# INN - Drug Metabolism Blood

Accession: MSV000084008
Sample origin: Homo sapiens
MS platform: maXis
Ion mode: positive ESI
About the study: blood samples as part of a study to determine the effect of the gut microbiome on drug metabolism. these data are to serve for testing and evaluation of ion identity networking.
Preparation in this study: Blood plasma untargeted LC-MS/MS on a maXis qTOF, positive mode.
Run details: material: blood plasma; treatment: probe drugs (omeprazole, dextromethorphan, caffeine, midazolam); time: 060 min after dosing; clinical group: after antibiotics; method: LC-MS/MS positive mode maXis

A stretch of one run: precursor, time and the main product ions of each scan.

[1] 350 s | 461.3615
[119.085:1307]
[174.990:1242]
[187.030:882]
[223.058:882]
[256.040:1242]
[258.843:980]
[297.896:1274]
[321.091:1242]
[341.192:2744]
[359.209:915]
[377.222:882]
[413.235:1177]
[417.209:1013]
[422.243:1045]
[440.867:1111]
[459.206:1013]
[459.265:1045]
[461.366:9999]

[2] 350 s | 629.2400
[167.033:745]
[250.141:582]
[299.124:800]
[304.759:745]
[314.183:654]
[322.109:727]
[331.105:9999]
[332.108:3401]
[343.107:1600]
[344.107:891]
[461.372:1200]
[483.392:745]
[569.360:637]
[591.396:618]
[595.436:618]
[615.461:600]
[627.414:654]
[629.234:3781]

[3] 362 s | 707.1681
[128.073:207]
[223.024:217]
[223.062:404]
[252.834:232]
[281.050:350]
[301.056:365]
[324.991:177]
[355.071:503]
[356.070:389]
[357.061:236]
[372.107:222]
[373.097:365]
[429.094:197]
[447.118:606]
[451.735:192]
[529.345:232]
[694.433:202]
[707.168:9999]

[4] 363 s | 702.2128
[223.067:5288]
[225.057:2057]
[266.996:1875]
[281.052:1537]
[297.075:2551]
[299.062:3957]
[301.065:1276]
[355.069:9140]
[356.069:1927]
[371.100:9999]
[372.106:3254]
[373.105:2135]
[429.082:3386]
[445.116:3230]
[446.111:2109]
[447.107:1380]
[661.421:1380]
[663.463:1640]

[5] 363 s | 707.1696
[163.071:249]
[206.895:318]
[224.062:411]
[225.041:561]
[256.818:287]
[258.801:256]
[265.017:237]
[300.062:281]
[341.018:480]
[342.010:224]
[355.068:623]
[356.071:330]
[371.097:486]
[373.096:661]
[374.096:262]
[421.158:262]
[447.111:299]
[707.171:9999]

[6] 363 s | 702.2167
[198.859:1758]
[223.062:8022]
[225.040:2673]
[267.008:2783]
[285.006:2014]
[298.080:1977]
[299.054:2893]
[341.014:4431]
[355.070:5898]
[356.067:3076]
[359.029:2929]
[360.027:2344]
[371.102:9999]
[372.106:2014]
[429.089:4614]
[445.119:4394]
[559.525:2307]
[560.522:2087]

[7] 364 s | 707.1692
[149.043:327]
[226.043:327]
[267.001:379]
[288.963:302]
[297.082:810]
[299.081:534]
[301.055:405]
[315.089:319]
[357.075:534]
[407.757:302]
[429.090:578]
[431.080:345]
[446.123:422]
[506.704:319]
[614.071:310]
[692.341:310]
[694.685:310]
[707.167:9999]

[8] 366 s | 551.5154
[83.086:4067]
[261.184:3734]
[271.224:4504]
[282.279:5162]
[297.817:3845]
[298.345:3956]
[340.801:4833]
[342.786:4396]
[357.893:5384]
[364.983:3956]
[381.292:4615]
[487.268:4285]
[501.285:3845]
[524.318:3845]
[535.514:9999]
[549.440:5714]
[549.612:6483]
[551.512:4067]

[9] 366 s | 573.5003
[107.962:1204]
[152.045:1037]
[207.176:1305]
[263.017:1171]
[295.221:1037]
[350.776:970]
[352.801:1070]
[373.159:1305]
[411.320:1037]
[415.246:1305]
[419.383:1171]
[456.455:970]
[506.483:1003]
[514.338:1137]
[557.460:1003]
[571.307:1037]
[571.478:1371]
[573.493:9999]

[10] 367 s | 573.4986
[111.115:797]
[153.055:749]
[173.125:749]
[251.085:797]
[285.309:1063]
[299.133:1160]
[342.790:797]
[391.355:749]
[394.933:701]
[400.705:1014]
[451.348:821]
[488.528:821]
[490.954:773]
[529.464:845]
[543.392:749]
[559.477:1352]
[570.454:845]
[573.491:9999]

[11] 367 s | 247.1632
[124.086:9999]
[125.087:3017]
[148.090:862]
[165.087:637]
[165.108:575]
[189.115:616]
[190.115:493]
[204.857:493]
[206.148:370]
[235.910:575]

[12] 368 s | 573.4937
[123.117:447]
[148.927:447]
[162.020:403]
[193.198:461]
[228.024:562]
[259.183:389]
[277.143:403]
[284.813:547]
[296.254:418]
[303.270:461]
[348.088:418]
[402.724:447]
[437.217:432]
[501.864:418]
[503.147:432]
[571.283:677]
[571.393:490]
[573.494:9999]

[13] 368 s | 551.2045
[129.092:4123]
[141.127:3998]
[253.253:3998]
[268.936:3624]
[273.957:3499]
[296.260:3998]
[299.305:9999]
[313.273:5874]
[320.006:4873]
[347.205:3624]
[371.105:3624]
[395.023:4750]
[491.491:4247]
[504.416:3873]
[506.188:3624]
[533.445:3624]
[537.499:4873]
[548.453:3375]

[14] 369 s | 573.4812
[81.029:6594]
[149.133:6594]
[165.165:7871]
[227.197:6809]
[231.189:8086]
[245.927:6809]
[252.265:6594]
[270.221:6169]
[281.930:7020]
[287.228:9999]
[289.234:6384]
[310.834:8722]
[337.216:6384]
[405.012:7661]
[450.133:6809]
[503.329:6809]
[507.215:8297]
[571.444:9148]

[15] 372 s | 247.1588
[80.947:671]
[124.054:654]
[124.086:9999]
[125.083:964]
[137.976:516]
[149.089:568]
[165.112:499]
[206.137:1102]
[211.084:568]
[235.898:310]
[236.900:430]

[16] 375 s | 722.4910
[176.066:292]
[307.888:319]
[337.164:531]
[346.795:336]
[433.261:327]
[439.215:310]
[495.260:708]
[534.865:372]
[551.322:469]
[551.388:327]
[607.398:487]
[608.398:575]
[609.407:673]
[663.452:1239]
[664.462:619]
[685.435:9999]
[686.444:3169]
[722.486:301]

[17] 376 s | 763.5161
[101.070:9999]
[186.992:794]
[214.148:918]
[222.024:918]
[246.917:843]
[254.824:992]
[339.835:893]
[368.000:794]
[371.949:819]
[410.754:868]
[430.961:794]
[436.027:843]
[467.139:868]
[592.677:1017]
[627.480:1315]
[647.141:769]
[694.367:819]
[695.048:794]

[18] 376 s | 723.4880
[206.890:131]
[267.852:178]
[307.901:139]
[327.831:174]
[415.989:162]
[495.260:606]
[530.391:182]
[551.333:682]
[607.395:1233]
[608.401:543]
[609.408:186]
[663.455:920]
[664.456:809]
[681.249:139]
[685.435:9999]
[686.439:3183]
[687.439:531]
[703.457:190]

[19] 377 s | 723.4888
[197.055:155]
[308.212:133]
[343.156:195]
[439.201:254]
[492.320:147]
[551.324:486]
[552.345:191]
[559.531:151]
[607.394:814]
[608.384:269]
[663.450:1531]
[664.458:622]
[681.265:147]
[684.399:166]
[685.434:9999]
[686.439:3879]
[687.444:659]
[703.451:236]

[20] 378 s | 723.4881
[383.146:172]
[495.264:577]
[496.265:406]
[551.336:441]
[607.388:547]
[608.404:237]
[663.397:157]
[663.454:2154]
[664.452:512]
[669.435:157]
[684.709:163]
[685.349:323]
[685.436:9999]
[685.523:178]
[686.291:172]
[686.439:3501]
[687.440:394]
[703.452:284]

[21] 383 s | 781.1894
[223.063:458]
[224.065:522]
[225.046:316]
[285.008:348]
[299.058:886]
[301.058:356]
[359.066:530]
[371.105:482]
[372.108:458]
[373.087:601]
[376.092:332]
[433.085:332]
[447.121:364]
[505.114:371]
[505.756:371]
[520.140:356]
[736.531:332]
[781.186:9999]

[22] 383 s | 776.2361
[147.067:2178]
[223.059:4157]
[254.829:2278]
[281.050:6581]
[299.060:7177]
[355.070:9999]
[356.071:4008]
[359.033:5146]
[360.030:2971]
[371.105:9853]
[429.088:2871]
[430.101:2079]
[445.122:2773]
[502.402:2673]
[503.105:7177]
[504.110:2871]
[505.117:2129]
[547.660:2228]

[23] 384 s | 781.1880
[223.064:967]
[224.061:308]
[285.008:364]
[289.007:378]
[298.084:483]
[300.068:561]
[301.054:476]
[355.067:575]
[357.070:680]
[360.030:490]
[371.109:763]
[372.097:666]
[373.106:470]
[415.036:343]
[416.040:308]
[447.124:736]
[607.411:301]
[781.186:9999]

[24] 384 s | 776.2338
[223.064:4055]
[224.058:1398]
[281.049:2629]
[298.087:3615]
[299.061:1808]
[300.067:1863]
[341.021:2054]
[355.069:7724]
[356.066:2301]
[358.075:1808]
[361.022:1972]
[371.099:9999]
[372.097:2356]
[373.074:1946]
[429.101:1369]
[445.121:5478]
[446.122:1315]
[503.101:1561]

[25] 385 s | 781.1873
[137.058:434]
[207.036:339]
[239.092:450]
[267.003:395]
[282.044:410]
[298.084:450]
[301.062:615]
[355.067:963]
[356.074:600]
[357.071:347]
[371.102:1168]
[372.102:623]
[373.096:639]
[429.087:458]
[447.116:710]
[449.133:363]
[663.448:316]
[781.185:9999]

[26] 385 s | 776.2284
[116.103:2438]
[223.064:6616]
[225.043:2239]
[266.996:3879]
[298.086:2588]
[355.066:9999]
[356.076:3432]
[357.069:3781]
[361.023:2438]
[371.100:5473]
[372.105:3532]
[429.090:4526]
[445.114:4030]
[447.119:4428]
[503.111:3830]
[520.150:3235]
[722.322:2339]
[753.018:2438]

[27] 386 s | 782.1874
[140.068:662]
[147.069:701]
[333.810:818]
[342.009:955]
[356.066:799]
[357.067:1247]
[360.025:740]
[373.104:1383]
[379.024:662]
[390.120:721]
[427.760:701]
[430.090:701]
[446.991:857]
[452.775:643]
[535.326:643]
[619.761:857]
[663.353:662]
[782.186:9999]

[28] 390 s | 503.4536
[80.947:836]
[115.964:774]
[152.996:1053]
[165.920:1146]
[196.868:1053]
[203.111:1269]
[216.096:1610]
[242.851:774]
[252.064:1146]
[269.961:1393]
[278.817:898]
[304.795:1022]
[342.762:929]
[351.210:836]
[359.207:774]
[420.908:1022]
[443.326:1083]
[503.460:9999]

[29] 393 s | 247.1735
[80.946:552]
[83.060:612]
[123.940:454]
[124.061:908]
[124.085:9999]
[125.085:789]
[125.972:631]
[188.990:612]
[189.114:789]
[193.119:631]
[202.115:730]
[206.137:572]
[247.170:2110]

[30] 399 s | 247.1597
[80.948:1203]
[107.057:831]
[124.086:9999]
[148.087:962]
[163.963:766]
[165.112:1532]
[189.107:1247]
[232.851:438]
[235.896:547]

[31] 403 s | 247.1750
[80.946:1104]
[117.959:368]
[124.086:9999]
[126.091:409]
[165.114:654]
[189.114:1247]
[206.134:1084]
[247.178:511]

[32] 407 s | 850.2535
[223.068:2905]
[281.053:1345]
[297.080:3181]
[299.055:2171]
[341.016:1896]
[355.068:4494]
[356.070:3181]
[357.072:2110]
[371.099:9999]
[372.110:2539]
[398.838:1467]
[429.084:3088]
[430.076:1376]
[431.093:1896]
[432.095:1529]
[445.124:3059]
[607.745:1467]
[850.258:1926]

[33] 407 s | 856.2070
[220.879:1394]
[249.159:1730]
[266.997:2500]
[299.065:1874]
[310.815:1394]
[355.071:2643]
[356.070:1394]
[361.011:2116]
[371.091:1682]
[373.099:2259]
[417.269:1586]
[430.812:1682]
[447.111:1635]
[514.308:1442]
[640.996:1586]
[834.892:1730]
[853.727:1923]
[856.199:9999]

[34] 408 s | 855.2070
[225.042:1234]
[286.015:914]
[299.056:865]
[315.156:801]
[355.068:4023]
[356.073:2629]
[357.064:1362]
[371.102:3942]
[372.096:3911]
[373.099:3510]
[374.093:753]
[429.087:1202]
[445.123:833]
[446.122:1443]
[447.118:2419]
[584.952:881]
[853.251:1330]
[855.208:9999]

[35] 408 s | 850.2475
[281.052:2138]
[285.004:1566]
[299.069:1898]
[300.060:1566]
[355.070:8554]
[356.069:5058]
[357.064:3855]
[359.015:1927]
[360.028:1747]
[371.102:9999]
[372.105:3103]
[373.088:1265]
[429.084:1626]
[430.077:1235]
[445.113:2500]
[503.081:1355]
[512.993:1626]
[578.151:1355]

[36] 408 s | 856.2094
[216.922:874]
[218.916:699]
[233.911:777]
[299.069:2097]
[300.092:893]
[355.062:1048]
[356.071:1184]
[357.071:1942]
[371.095:1126]
[372.101:1845]
[373.097:971]
[430.103:1184]
[442.733:835]
[445.125:757]
[447.115:951]
[553.933:835]
[852.240:777]
[856.208:9999]

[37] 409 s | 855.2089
[223.064:1603]
[225.056:1476]
[297.081:916]
[299.033:1069]
[355.067:2773]
[356.071:2264]
[357.076:1094]
[358.065:1781]
[371.111:1247]
[373.100:1476]
[406.850:1094]
[484.657:1094]
[679.033:992]
[686.258:942]
[692.421:1119]
[697.595:1094]
[705.406:942]
[855.209:9999]

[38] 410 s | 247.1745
[80.943:424]
[124.086:9999]
[124.119:816]
[125.090:1224]
[199.981:534]
[235.887:518]

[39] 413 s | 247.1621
[80.946:809]
[124.086:9999]
[125.089:1070]
[129.916:247]
[148.083:535]
[149.093:439]
[165.126:439]
[166.120:1042]
[201.013:494]
[203.904:302]
[204.918:549]
[213.006:302]
[221.918:439]
[229.106:329]
[239.879:302]
[247.163:905]

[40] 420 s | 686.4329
[132.094:2113]
[200.858:2113]
[233.909:2113]
[258.822:3602]
[266.853:3168]
[303.113:2174]
[339.145:2299]
[358.878:2174]
[383.073:2360]
[392.782:1988]
[408.958:2360]
[436.443:2174]
[439.915:2049]
[497.376:1925]
[557.016:2422]
[683.355:2049]
[683.490:2174]
[686.441:9999]

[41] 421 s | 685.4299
[191.033:782]
[198.856:503]
[216.927:410]
[270.223:428]
[306.823:577]
[352.731:447]
[353.735:447]
[359.859:559]
[414.937:410]
[459.330:447]
[547.006:540]
[578.932:428]
[585.347:428]
[630.483:447]
[681.406:447]
[682.318:596]
[683.378:652]
[685.437:9999]

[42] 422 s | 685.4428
[177.059:634]
[191.041:654]
[198.860:736]
[216.927:613]
[218.918:675]
[274.789:654]
[279.803:593]
[309.165:695]
[345.906:654]
[352.303:961]
[353.756:675]
[386.935:695]
[440.904:613]
[461.172:634]
[521.773:716]
[552.339:900]
[683.361:798]
[685.435:9999]

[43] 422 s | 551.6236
[190.975:5304]
[196.873:5153]
[204.988:5153]
[216.923:9397]
[218.923:9999]
[245.118:5153]
[278.951:4849]
[284.087:7426]
[314.882:4849]
[315.300:4849]
[332.954:5605]
[353.187:7275]
[382.961:5153]
[384.760:5153]
[402.923:5000]
[434.297:4698]
[525.926:5605]
[549.422:6967]

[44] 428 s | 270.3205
[153.014:9999]
[167.072:7898]
[172.092:9476]
[174.845:4211]
[188.223:8421]
[189.971:7371]
[233.975:5527]
[254.118:5266]

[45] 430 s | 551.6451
[80.947:9999]
[158.961:4743]
[218.918:6153]
[242.844:3846]
[264.957:3846]
[269.150:5000]
[270.963:3718]
[290.954:6666]
[292.015:3718]
[298.345:6538]
[323.151:3974]
[420.968:4487]
[437.188:4359]
[494.962:3846]
[510.502:5000]
[535.884:4230]
[547.208:4102]
[549.351:5256]

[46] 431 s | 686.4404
[164.919:1882]
[169.063:1832]
[175.033:1634]
[226.948:3812]
[281.886:2030]
[283.837:1485]
[337.761:1782]
[353.153:1832]
[365.148:1882]
[399.836:2080]
[424.072:1980]
[439.879:1634]
[503.818:1634]
[516.024:2426]
[549.154:1634]
[569.391:1535]
[570.393:2080]
[686.437:9999]

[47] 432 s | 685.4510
[208.895:7885]
[253.024:8464]
[306.294:5386]
[311.005:7311]
[320.876:7504]
[400.753:8464]
[409.725:6539]
[429.083:5579]
[429.899:5965]
[492.156:5579]
[524.539:6925]
[530.952:5386]
[556.989:7885]
[637.598:5772]
[651.206:7697]
[671.078:5386]
[682.625:5965]
[683.417:9999]

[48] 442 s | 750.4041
[80.947:1510]
[175.036:1172]
[181.094:964]
[216.922:1067]
[255.115:1094]
[271.072:989]
[275.088:1067]
[336.135:911]
[340.788:1484]
[357.164:911]
[413.789:989]
[416.921:989]
[695.352:1562]
[709.380:9999]
[710.385:9584]
[711.384:7006]
[712.383:1224]
[713.396:1198]

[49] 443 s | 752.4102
[212.045:1142]
[218.914:1600]
[237.102:914]
[280.903:1028]
[376.066:1086]
[382.672:943]
[409.223:1543]
[471.164:914]
[535.131:1285]
[550.977:1543]
[629.882:1229]
[681.883:914]
[695.352:1515]
[709.381:9999]
[710.384:4855]
[711.380:6572]
[712.376:2544]
[713.387:1428]

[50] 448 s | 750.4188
[82.886:909]
[158.964:1016]
[172.116:1042]
[216.921:1498]
[218.920:1471]
[226.956:1871]
[333.150:1979]
[387.210:1979]
[410.853:1498]
[418.715:989]
[429.798:989]
[464.885:1016]
[546.836:1016]
[709.382:9999]
[710.381:4599]
[711.384:4250]
[711.432:1123]
[712.386:2807]

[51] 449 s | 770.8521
[158.963:6533]
[181.082:1312]
[200.951:2281]
[226.949:9999]
[238.887:1063]
[242.925:1156]
[291.901:969]
[362.923:1063]
[416.867:1031]
[430.911:3718]
[432.842:1219]
[498.906:2876]
[540.911:1374]
[566.893:969]
[634.840:1344]
[634.904:1594]
[702.791:1344]
[708.828:1250]

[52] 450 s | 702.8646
[158.964:3210]
[159.964:1505]
[203.046:767]
[226.951:9999]
[294.940:1080]
[362.872:852]
[362.920:1505]
[411.806:1136]
[429.800:824]
[430.912:3381]
[432.844:852]
[481.895:852]
[483.790:1136]
[520.958:909]
[566.918:1108]
[607.743:881]
[699.424:937]
[700.365:1051]

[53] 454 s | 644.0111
[202.895:845]
[206.930:981]
[231.812:735]
[304.906:518]
[337.035:763]
[362.890:1035]
[416.858:763]
[427.222:1335]
[470.732:709]
[533.691:2262]
[543.226:954]
[553.653:763]
[581.688:954]
[594.644:545]
[607.251:1307]
[611.114:436]
[633.698:763]
[644.009:9999]

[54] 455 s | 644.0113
[161.012:997]
[202.875:537]
[282.893:1048]
[326.853:844]
[344.815:640]
[401.041:972]
[461.654:972]
[524.704:767]
[545.168:742]
[548.402:818]
[554.044:1177]
[554.674:1048]
[561.317:742]
[563.268:767]
[586.115:716]
[595.841:742]
[601.723:614]
[644.012:9999]
